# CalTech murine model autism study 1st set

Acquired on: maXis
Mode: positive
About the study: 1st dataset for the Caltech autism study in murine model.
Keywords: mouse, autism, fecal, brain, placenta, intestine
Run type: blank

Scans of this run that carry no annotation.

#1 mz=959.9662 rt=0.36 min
276.022 8, 344.317 9, 552.771 9, 570.956 7,
671.752 9, 678.019 10, 703.766 7, 711.964 8,
732.013 7, 772.178 9, 784.065 7, 825.943 7,
892.760 7, 922.018 7, 943.194 8, 952.404 8,
957.996 42, 959.964 100

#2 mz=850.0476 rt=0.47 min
179.038 6, 314.939 6, 318.918 7, 341.925 6,
431.936 7, 449.965 6, 495.865 6, 514.253 6,
583.990 5, 676.994 6, 709.276 6, 736.516 8,
742.419 7, 769.090 5, 807.998 100, 808.982 21,
810.079 6, 850.049 32

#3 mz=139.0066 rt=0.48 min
98.975 27, 116.985 47, 120.994 18, 134.967 9,
134.995 23, 139.005 100

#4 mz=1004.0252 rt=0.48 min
85.085 8, 88.074 4, 157.057 4, 499.022 8,
550.885 9, 587.769 4, 623.925 4, 816.979 5,
859.236 4, 921.981 5, 941.045 4, 943.995 100,
944.473 4, 944.987 34, 945.986 5

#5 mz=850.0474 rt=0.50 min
177.978 4, 212.919 7, 291.948 7, 294.980 5,
348.967 5, 359.959 6, 431.959 4, 481.986 5,
543.956 10, 563.930 4, 564.782 5, 586.951 4,
635.983 5, 655.986 7, 675.968 11, 807.947 15,
808.003 100, 809.026 9

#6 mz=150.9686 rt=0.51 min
125.942 9, 128.023 9, 132.957 23, 142.951 7,
150.968 100

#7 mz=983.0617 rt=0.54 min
225.045 7, 256.907 7, 285.014 8, 315.945 6,
355.083 9, 441.026 6, 453.957 8, 604.039 7,
621.529 6, 631.146 6, 677.981 16, 786.445 8,
791.002 6, 820.804 8, 871.835 6, 885.049 9,
922.013 100, 922.997 14

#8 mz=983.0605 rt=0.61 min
391.935 5, 455.854 6, 557.054 6, 565.972 6,
677.983 8, 678.980 11, 706.540 8, 717.866 6,
727.271 8, 789.968 8, 807.913 6, 818.304 7,
828.342 6, 921.880 7, 922.012 100, 923.020 30,
924.056 6, 928.335 8

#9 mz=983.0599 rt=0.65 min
199.943 8, 338.860 10, 400.417 9, 410.008 6,
423.980 6, 430.737 8, 453.956 7, 562.615 7,
637.730 7, 657.966 7, 677.976 7, 715.804 7,
879.677 8, 921.646 7, 922.006 100, 923.000 26,
923.039 22, 924.049 9

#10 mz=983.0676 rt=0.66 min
150.977 6, 211.960 10, 225.079 8, 227.890 6,
229.926 6, 246.962 8, 247.930 16, 339.952 11,
435.700 10, 535.506 8, 565.963 18, 648.728 7,
790.006 10, 883.658 9, 917.946 7, 922.008 100,
923.014 24, 925.017 13

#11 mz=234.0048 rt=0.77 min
98.977 10, 116.964 11, 130.961 11, 132.956 23,
145.013 11, 150.972 100, 151.972 12, 173.996 15,
174.968 11, 189.001 11, 190.984 11, 191.973 20,
192.980 38, 193.003 12, 207.208 11, 208.994 14,
209.959 11, 210.973 12

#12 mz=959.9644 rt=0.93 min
172.084 7, 175.160 10, 268.937 13, 431.938 9,
452.865 9, 552.813 9, 583.533 12, 740.718 9,
816.689 9, 825.161 9, 831.449 7, 844.548 8,
870.832 10, 925.016 8, 950.695 7, 956.108 8,
958.014 16, 959.965 100
